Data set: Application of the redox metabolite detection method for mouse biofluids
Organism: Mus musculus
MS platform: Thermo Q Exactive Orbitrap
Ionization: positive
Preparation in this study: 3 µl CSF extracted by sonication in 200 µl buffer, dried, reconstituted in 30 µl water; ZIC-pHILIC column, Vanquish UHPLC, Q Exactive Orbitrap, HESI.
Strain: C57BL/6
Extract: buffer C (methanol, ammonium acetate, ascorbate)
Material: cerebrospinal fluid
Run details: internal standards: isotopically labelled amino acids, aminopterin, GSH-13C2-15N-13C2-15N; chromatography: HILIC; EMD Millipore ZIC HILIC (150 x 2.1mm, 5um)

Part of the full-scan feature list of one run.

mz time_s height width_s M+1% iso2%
124.112 1131 1.7e4 8 - -
219.971 1131 1.4e4 18 - -
149.096 1131 1.3e4 14 - -
278.927 1133 1.8e4 45 - -
440.874 1133 1.8e4 38 - -
164.107 1133 1.6e4 20 - -
202.917 1133 1.3e4 11 - -
178.956 1134 1.7e4 14 - -
462.857 1134 1.5e4 41 - -
422.864 1136 5.1e4 84 - -
234.134 1136 1.8e4 63 - -
456.813 1136 1.3e4 26 - -
400.856 1137 5.1e4 35 - -
202.069 1137 2.8e4 87 - -
185.184 1137 2.5e4 20 - -
214.180 1137 2.3e4 45 - -
225.196 1137 2.2e4 187 - -
238.180 1137 1.8e4 15 - -
407.268 1137 1.7e4 11 - -
106.086 1137 1.6e4 29 - -
185.165 1139 2.9e4 33 - -
164.930 1139 2.1e4 36 - -
198.962 1139 1.9e4 33 - -
317.149 1139 1.8e4 18 - -
457.158 1139 1.6e4 21 - -
230.175 1139 1.6e4 14 - -
182.009 1139 1.5e4 14 - -
526.431 1139 1.3e4 12 - -
101.071 1139 1.3e4 18 - -
146.165 1139 1.2e4 14 - -
280.911 1140 2.5e4 36 - -
214.939 1140 1.9e4 17 - -
143.070 1140 1.2e4 18 - -
322.879 1142 4.3e4 18 - -
300.897 1142 3.6e4 35 - -
422.838 1142 2.3e4 24 - -
384.879 1142 2.0e4 6 - -
200.951 1142 1.8e4 47 - -
572.791 1142 1.8e4 11 - -
292.908 1143 5.8e4 18 - -
